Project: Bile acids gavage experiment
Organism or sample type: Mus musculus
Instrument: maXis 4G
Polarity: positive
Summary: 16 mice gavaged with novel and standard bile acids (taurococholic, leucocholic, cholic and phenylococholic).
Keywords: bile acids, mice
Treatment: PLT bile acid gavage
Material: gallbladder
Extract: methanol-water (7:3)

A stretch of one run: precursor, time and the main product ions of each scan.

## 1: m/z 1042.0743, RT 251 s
m (5–25 %): [462.2683,478.2588,481.2784,482.2788,497.2775,498.2843,499.2958,517.2934,532.3054,533.3203,537.2737,538.2758,539.2809,1027.5631,1028.5620,1033.5957,1034.5907]
s (> 25 %): [480.2759,496.2703,514.2822,515.2855,516.2947,531.3090,536.2643,1029.5804,1030.5797,1031.5900,1032.6010]

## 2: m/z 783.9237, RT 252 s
w (≤ 5 %): [337.2506,461.2519,532.3135,540.2815]
m (5–25 %): [126.0247,335.2358,460.2518,463.2688,478.2622,479.2645,482.2791,497.2742,499.2906,517.2975,531.3142,533.3180,537.2672,539.2806]
s (> 25 %): [462.2649,480.2786,481.2816,496.2739,498.2867,514.2833,515.2885,516.2963,536.2664,538.2814]

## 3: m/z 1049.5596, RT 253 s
m (5–25 %): [462.2570,478.2591,481.2828,497.2767,499.2809,517.3013,518.2598,533.3143,537.2698,538.2746,1011.5494,1027.5632,1028.5607,1032.5919,1033.5741,1049.5643]
s (> 25 %): [480.2786,496.2706,498.2788,514.2828,515.2891,516.2875,531.3063,532.3010,536.2699,1029.5731,1030.5815,1031.5792]

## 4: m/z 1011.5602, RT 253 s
w (≤ 5 %): [229.1558,336.2381,461.2524,463.2687,464.2863,476.2296,479.2614,482.2806,496.1825,500.2949]
m (5–25 %): [126.0250,460.2435,462.2660,478.2548,481.2784,497.2719,498.2859,499.2925,514.2760,515.2783,516.3008]
s (> 25 %): [480.2758,496.2720]

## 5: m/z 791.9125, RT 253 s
m (5–25 %): [126.0262,335.2404,337.2524,411.2517,460.2422,463.2683,479.2634,482.2707,483.2777,499.2905,513.2817,517.2941,531.3007,532.2929,537.2733,539.2876]
s (> 25 %): [462.2656,478.2574,480.2769,481.2778,496.2715,497.2710,498.2919,514.2838,515.2885,516.2968,536.2656,538.2778]

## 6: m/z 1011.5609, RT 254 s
w (≤ 5 %): [336.2355,337.2487,479.2651,482.2852,500.2616,516.2951,517.2821,886.5495,1011.5599]
m (5–25 %): [126.0269,460.2509,462.2636,463.2700,478.2618,481.2801,497.2768,498.2862,499.2909,514.2800,515.2831]
s (> 25 %): [480.2761,496.2700]

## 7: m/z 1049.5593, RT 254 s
m (5–25 %): [462.2663,481.2711,482.2806,499.2796,518.2493,533.3030,534.3310,537.2666,538.2781,539.2817,1011.5558,1027.5568,1028.5653,1030.6034,1032.6017,1033.5865]
s (> 25 %): [480.2757,496.2711,497.2787,498.2807,514.2823,515.2840,516.2951,531.3075,532.3021,536.2607,1029.5697,1031.5774]

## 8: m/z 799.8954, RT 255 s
w (≤ 5 %): [337.2508,479.2175,520.2702,533.2525,534.1743,552.2025,560.2498]
m (5–25 %): [126.0225,335.2328,463.2695,463.3000,478.2599,479.2601,482.2614,482.2885,497.2357,498.2827,515.2854,516.3036,531.3041,533.3171,536.2578]
s (> 25 %): [462.2703,480.2715,481.2771,496.2679,497.2737,514.2806]

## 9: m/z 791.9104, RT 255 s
m (5–25 %): [126.0235,181.1183,199.1518,337.2459,353.2537,460.2481,479.2542,514.2164,516.2849,517.2765,518.2835,531.3163,532.2916,533.2146,537.2617,539.2742,552.2371]
s (> 25 %): [462.2661,478.2617,480.2723,481.2800,496.2703,497.2711,498.2919,514.2798,515.2812,536.2598,538.2812]

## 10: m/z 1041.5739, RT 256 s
m (5–25 %): [478.2665,481.2849,498.2812,499.2895,515.2851,516.2952,531.3055,532.2887,533.3093,538.2792,1009.5477,1010.5461,1011.5598,1012.5571,1013.5695,1027.5624,1028.5701,1029.5768,1030.5815,1031.5847,1032.5975,1033.5701,1033.5979]
s (> 25 %): [480.2762,496.2699,497.2736,514.2810,536.2603]

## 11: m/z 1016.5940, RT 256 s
w (≤ 5 %): [337.2481,353.2468,461.2551,466.2819,483.2888,884.5318,1013.5648]
m (5–25 %): [126.0257,460.2469,462.2653,463.2643,465.2829,478.2602,479.2613,481.2773,482.2864,499.2852,500.2990,515.2814,516.2924]
s (> 25 %): [464.2793,480.2757,496.2696,497.2729,498.2805,514.2791]

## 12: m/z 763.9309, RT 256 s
w (≤ 5 %): [353.2485,450.2610,461.2557,483.2854,500.2823,517.3101,536.2548]
m (5–25 %): [126.0254,335.2301,337.2513,355.2592,460.2509,463.2696,465.2840,478.2596,479.2588,481.2818,482.2858,497.2716,499.2879,515.2816,516.2965]
s (> 25 %): [462.2636,464.2805,480.2744,496.2696,498.2837,514.2818]

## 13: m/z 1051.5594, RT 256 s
m (5–25 %): [460.2501,462.2563,463.2708,464.2762,479.2589,481.2766,482.2856,499.2826,500.2854,515.2768,516.2952,517.2997,519.2787,532.2917,539.2780,1011.6133,1031.6207,1051.5471]
s (> 25 %): [478.2590,480.2715,496.2718,497.2737,498.2885,514.2787,518.2526,536.2613,537.2713,538.2814]

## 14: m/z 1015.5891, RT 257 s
w (≤ 5 %): [126.0253,335.2354,337.2525,461.2533,466.2802,483.2943,517.2944,886.5519,1015.5923]
m (5–25 %): [460.2511,463.2692,465.2854,478.2621,479.2647,481.2812,482.2877,499.2872,500.2968,515.2858,516.2937]
s (> 25 %): [462.2649,464.2813,480.2755,496.2708,497.2752,498.2840,514.2820]

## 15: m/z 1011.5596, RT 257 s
w (≤ 5 %): [126.0240,335.2369,353.2452,461.2487,483.2912,499.2850,500.3022,886.5483]
m (5–25 %): [460.2502,462.2651,463.2677,465.2850,479.2619,481.2777,482.2878,498.2816,514.2818,515.2848,516.2952]
s (> 25 %): [464.2804,478.2614,480.2748,496.2707,497.2741]

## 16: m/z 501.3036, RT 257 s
m (5–25 %): [133.1032,135.1198,145.1031,147.1183,149.1342,159.1194,163.1492,173.1345,175.1130,177.1291,187.1483,189.1641,199.1476,211.1495,213.1637,215.1801,229.1580,321.2571,337.2495,340.2694,465.2830]
s (> 25 %): [126.0247,161.1341,175.1490,201.1640,208.0634,339.2660,464.2809]

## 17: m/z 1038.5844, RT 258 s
m (5–25 %): [464.2798,482.2859,500.2895,501.2901,515.2812,518.2610,518.2984,523.3400,531.3071,536.2622,537.2686,539.2836,1013.5861,1015.5922,1029.5728,1031.5892,1035.5920]
s (> 25 %): [480.2758,481.2794,496.2723,497.2786,498.2839,499.2954,514.2867,516.3016,517.2961,533.3192,538.2802]

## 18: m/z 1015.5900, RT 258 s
w (≤ 5 %): [126.0256,335.2353,461.2516,483.2891,501.3006,518.2981,1015.6006]
m (5–25 %): [337.2516,460.2521,465.2841,466.2845,478.2621,479.2651,482.2884,497.2762,499.2920,500.2941,514.2834,515.2866,517.3020]
s (> 25 %): [462.2665,463.2693,464.2806,480.2770,481.2809,496.2727,498.2881,516.2985]

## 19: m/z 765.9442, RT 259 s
w (≤ 5 %): [338.2540,461.2543,466.2824,479.2646,497.2758,515.2837,518.2964]
m (5–25 %): [337.2495,460.2487,465.2851,478.2567,481.2777,482.2842,496.2697,499.2891,500.2886,514.2840,517.2997]
s (> 25 %): [462.2649,463.2673,464.2793,480.2756,498.2860,516.2967]

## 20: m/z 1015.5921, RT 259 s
w (≤ 5 %): [460.2484,466.2822,479.2645,497.2746,518.3013,1015.5941]
m (5–25 %): [337.2501,465.2818,478.2605,481.2792,482.2824,496.2697,499.2905,500.2885,514.2794,517.3002]
s (> 25 %): [462.2651,463.2683,464.2769,480.2752,498.2862,516.2967]

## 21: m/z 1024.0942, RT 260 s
w (≤ 5 %): [460.2471,478.2592,497.2709,501.2878,515.2756,519.2963,533.3222,1011.5540,1014.5912]
m (5–25 %): [462.2633,463.2697,464.2791,481.2765,482.2861,496.2741,499.2896,500.2900,514.2802,518.2994,1013.5764,1017.6069,1018.5996]
s (> 25 %): [480.2738,498.2855,516.2961,517.2999,1015.5952,1016.6022]

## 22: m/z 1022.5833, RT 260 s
w (≤ 5 %): [478.2585,497.2818,501.2914,519.2986,538.2814,997.5848,999.6006,1011.5704,1014.5741]
m (5–25 %): [462.2648,463.2672,464.2737,481.2782,482.2798,496.2694,499.2891,500.2910,514.2761,518.2979,1013.5820,1017.5941,1018.5997]
s (> 25 %): [480.2750,498.2861,516.2968,517.2993,1015.5930,1016.5978]

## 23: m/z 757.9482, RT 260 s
w (≤ 5 %): [126.0240,338.2408,460.2403,467.2938,478.2763,483.2522,484.2968,496.2680,501.3106,517.2974,518.2983]
m (5–25 %): [337.2487,463.2672,465.2832,466.2803,481.2824,482.2910,483.2948,499.2869,500.3015,516.2997]
s (> 25 %): [462.2620,464.2811,480.2755,498.2853]

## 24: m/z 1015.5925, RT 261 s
w (≤ 5 %): [338.2540,465.2793,478.2595,496.2668,514.2780,518.2985,1015.6020]
m (5–25 %): [337.2513,464.2759,481.2793,482.2785,499.2883,500.2885,517.3013]
s (> 25 %): [462.2648,463.2687,480.2753,498.2857,516.2969]

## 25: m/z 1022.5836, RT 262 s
w (≤ 5 %): [464.2820,465.2799,478.2476,496.2647,501.2995,514.2753,1011.5692,1013.5799,1014.5662,1014.6103,1018.6036]
m (5–25 %): [462.2619,463.2671,481.2821,482.2715,499.2871,500.2919,518.2989,519.2999,1017.6008]
s (> 25 %): [480.2751,498.2845,516.2962,517.2980,1015.5974,1016.5950]

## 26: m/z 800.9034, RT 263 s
w (≤ 5 %): [480.2242,500.2838,534.1991]
m (5–25 %): [135.0798,319.1942,337.2496,464.2711,465.2576,482.2542,482.2837,499.2888,501.2861,516.1864,517.2947,518.2972,519.3199,539.2742,570.2159]
s (> 25 %): [462.2639,463.2649,480.2761,481.2701,498.2941,516.2967]

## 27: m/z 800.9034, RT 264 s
w (≤ 5 %): [159.1160,209.1375,228.1566,241.1924,337.2613,465.2544,500.2815,500.3092,534.1931,562.2469,570.2032,570.2609]
m (5–25 %): [320.2417,463.2657,464.2599,482.2789,499.2860,516.1917,516.3003,517.3007,533.3226,552.2189]
s (> 25 %): [462.2653,480.2728,481.2756,498.2880]

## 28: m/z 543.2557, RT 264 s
m (5–25 %): [117.0763,121.1078,148.0083,152.0444,208.0589,209.1299,295.2361,309.2302,337.2168,340.1548,368.1922,369.1987,372.2603,463.2666,464.2696,480.2670,481.2818,486.2501,498.2763,504.2664,516.1397,519.1812,535.2023,536.1856]
s (> 25 %): [337.2516,462.2641,516.1856,534.1970]

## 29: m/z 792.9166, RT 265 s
w (≤ 5 %): [539.2332]
m (5–25 %): [319.2509,337.2525,338.2554,464.2842,465.2613,481.2812,482.2792,499.2502,499.2872,500.2763,517.3005,518.3074,521.2758,533.3062,534.3229,540.2726,554.2804]
s (> 25 %): [462.2637,463.2679,480.2772,498.2835,516.3010,538.2751]

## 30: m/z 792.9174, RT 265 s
w (≤ 5 %): [532.2026]
m (5–25 %): [160.1205,210.0566,229.1539,337.2553,462.2062,463.2693,464.2803,465.2502,481.2786,482.2652,500.2213,516.2007,520.2672,533.3246,534.3270,535.1949,538.2054,539.2840,554.2683,570.2125]
s (> 25 %): [462.2670,480.2762,498.2886,499.2891,516.3026,517.3027,538.2808]

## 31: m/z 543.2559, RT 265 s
w (≤ 5 %): [450.2669,536.2023]
m (5–25 %): [99.0537,164.0402,185.1327,200.1469,208.0640,227.1457,263.1721,319.2481,338.2542,352.1582,414.2638,463.2728,464.2653,480.2708,481.2866,486.2637,487.2794,498.2910,505.2473,516.1880,517.2040,522.2699,535.2017]
s (> 25 %): [337.2537,462.2646,534.1865]

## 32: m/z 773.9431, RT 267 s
w (≤ 5 %): [338.2545,518.2990]
m (5–25 %): [337.2500,464.2672,481.2777,482.2780,499.2887,500.2866,517.3004]
s (> 25 %): [462.2650,463.2678,480.2753,498.2857,516.2961]

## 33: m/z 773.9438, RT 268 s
w (≤ 5 %): [338.2520,518.2993]
m (5–25 %): [337.2513,464.2676,481.2786,482.2784,499.2894,500.2888,517.2999]
s (> 25 %): [462.2643,463.2684,480.2755,498.2854,516.2963]

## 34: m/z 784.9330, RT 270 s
w (≤ 5 %): [338.2520,465.2718,482.2719,502.2562,518.2868,521.2684,533.3166,541.2717]
m (5–25 %): [337.2508,463.2706,464.2702,481.2803,499.2888,500.2867,516.2975,517.3037,520.2695,539.2822,540.2773]
s (> 25 %): [462.2653,480.2774,498.2885,538.2784]

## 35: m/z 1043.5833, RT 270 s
w (≤ 5 %): [463.2630,482.2749,483.2808,500.3005,518.3014,535.3233,539.2834,1013.5976,1015.5900,1035.5895]
m (5–25 %): [462.2656,480.2728,481.2858,499.2911,517.3011,534.3273,538.2786,1034.5983]
s (> 25 %): [498.2859,516.2966,533.3252,1031.5912,1032.5916,1033.5908]

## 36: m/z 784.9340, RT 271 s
w (≤ 5 %): [319.2374,337.2526,338.2581,413.2582,482.2910,500.2858,502.2596,521.2707,533.3334,541.2785]
m (5–25 %): [464.2705,481.2795,499.2921,516.2997,517.3019,520.2689,540.2800]
s (> 25 %): [462.2647,463.2703,480.2747,498.2863,538.2795,539.2828]

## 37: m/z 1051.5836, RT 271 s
w (≤ 5 %): [463.2741,464.2724,482.2872,497.2809,500.2909,501.2798,535.3102,540.2732,1013.5949,1031.4965,1036.5974]
m (5–25 %): [462.2680,481.2721,499.2878,517.3028,518.2961,534.3295,535.3364,538.2852,539.2804,1034.5947]
s (> 25 %): [480.2761,498.2893,516.2990,533.3229,1031.5935,1032.5945,1033.5925]

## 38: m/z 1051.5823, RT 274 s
w (≤ 5 %): [464.2790,482.2564,482.2875,518.2882,519.3100,536.3373,540.2748,1013.5865,1015.5970,1016.6140]
m (5–25 %): [462.2685,463.2758,481.2749,499.2937,500.2839,517.2999,534.3286,535.3315,538.2803,539.2819,1034.5885]
s (> 25 %): [480.2756,498.2885,516.2985,533.3219,1031.5903,1032.5966,1033.5928]

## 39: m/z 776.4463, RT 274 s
w (≤ 5 %): [338.2538,465.2706,518.3005,538.2780]
m (5–25 %): [337.2513,464.2667,481.2790,482.2768,499.2885,500.2881,517.3002]
s (> 25 %): [462.2652,463.2679,480.2755,498.2859,516.2963]

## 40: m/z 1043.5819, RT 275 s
w (≤ 5 %): [463.2695,496.2637,500.2891,501.3025,518.3083,535.3204,539.2812,1013.5964,1016.5855,1029.5519]
m (5–25 %): [462.2678,480.2759,481.2759,499.2858,517.3011,534.3237,538.2795,1015.5889,1034.6047,1035.6068]
s (> 25 %): [498.2832,516.2975,533.3218,1031.5936,1032.5945,1033.5930]

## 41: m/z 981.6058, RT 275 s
w (≤ 5 %): [338.2563,465.2721,480.3569,482.2810,496.2757,500.2979,518.2905]
m (5–25 %): [337.2509,430.2907,463.2681,464.2684,481.2759,499.2926,517.3005]
s (> 25 %): [462.2656,480.2746,498.2845,516.3026]

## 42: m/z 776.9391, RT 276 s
w (≤ 5 %): [338.2522,501.2903,518.2996,538.2828]
m (5–25 %): [337.2519,464.2687,481.2789,482.2780,499.2897,500.2884,517.3008]
s (> 25 %): [462.2654,463.2682,480.2760,498.2861,516.2972]

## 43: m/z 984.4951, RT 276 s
w (≤ 5 %): [338.2595,430.2971,465.2650,478.2483,498.2115,981.6058]
m (5–25 %): [337.2485,464.2657,481.2812,482.2787,499.2897,500.2819,517.3008]
s (> 25 %): [462.2658,463.2697,480.2763,498.2859,516.2971]

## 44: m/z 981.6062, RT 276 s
w (≤ 5 %): [319.2462,430.2919,462.1924,464.2644,482.2800,496.2635,500.2865,514.2863,516.2218,518.2964]
m (5–25 %): [337.2494,463.2678,481.2807,499.2895,517.3060]
s (> 25 %): [462.2645,480.2758,498.2858,516.2977]

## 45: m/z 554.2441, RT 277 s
w (≤ 5 %): [102.0866,145.0850,155.1103,208.0670,211.1059,322.2456,343.1715,349.8014,354.1870,395.2161,395.2520,500.2100,516.1884,534.2589,537.2317]
m (5–25 %): [213.1676,227.1385,241.1989,337.2593,344.1660,345.1709,377.2328,462.2653,463.2649,502.2470,536.2249,536.2653]
s (> 25 %): [554.2452]

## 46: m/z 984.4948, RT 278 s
w (≤ 5 %): [208.0706,338.2536,430.2967,465.2639,465.2966,498.2200,518.2986]
m (5–25 %): [337.2525,464.2694,481.2761,482.2729,499.2922,500.2862,517.2993]
s (> 25 %): [462.2650,463.2688,480.2769,498.2880,516.2984]

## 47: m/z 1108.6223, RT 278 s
w (≤ 5 %): [239.1090,463.2615,480.2768,481.2905,516.2973,517.3327,520.2687,538.2747,576.4088,593.2193,595.3160,647.3821]
m (5–25 %): [462.2627,498.2857,592.3248,595.3630]
s (> 25 %): [591.3154,593.3312,594.3329]

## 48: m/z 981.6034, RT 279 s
w (≤ 5 %): [335.2330,338.2566,410.2640,428.2787,430.2940,447.2863,465.2990,496.2653,500.2916,517.2997]
m (5–25 %): [337.2499,446.2885,464.2742,464.2877,481.2789,482.2755,499.2883,516.2973]
s (> 25 %): [462.2651,463.2680,480.2765,498.2859]

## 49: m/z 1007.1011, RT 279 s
w (≤ 5 %): [430.2752,465.2697,478.2746,489.3115,496.2792,519.3066,983.6121,986.6344]
m (5–25 %): [463.2678,464.2888,480.2794,481.2839,482.2790,500.2865,508.3151,517.2955,518.2905,533.3253,538.2886,539.2902,979.6020,980.6058,981.5930,982.6326]
s (> 25 %): [462.2664,498.2847,499.2947,516.2947]

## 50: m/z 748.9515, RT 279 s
w (≤ 5 %): [319.2536,412.2845,414.2831,448.2966,463.2050,466.3120,483.2787,496.2652,500.2640,518.2898]
m (5–25 %): [337.2478,338.2482,428.2784,430.2961,446.2868,464.2631,464.2953,465.2731,481.2817,482.2832,499.2942,500.3007,517.3003]
s (> 25 %): [462.2674,463.2715,480.2740,498.2848,516.2963]

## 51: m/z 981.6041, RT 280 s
w (≤ 5 %): [126.0246,319.2383,428.2818,430.3012,447.2905,450.2755,463.2228,465.2971,500.3372,501.3028,517.3036,518.3076,533.3188,538.2885,979.5748]
m (5–25 %): [337.2516,446.2845,464.2575,464.2952,481.2812,482.2771,499.2940,500.2971]
s (> 25 %): [462.2672,463.2684,480.2765,498.2861,516.2928]
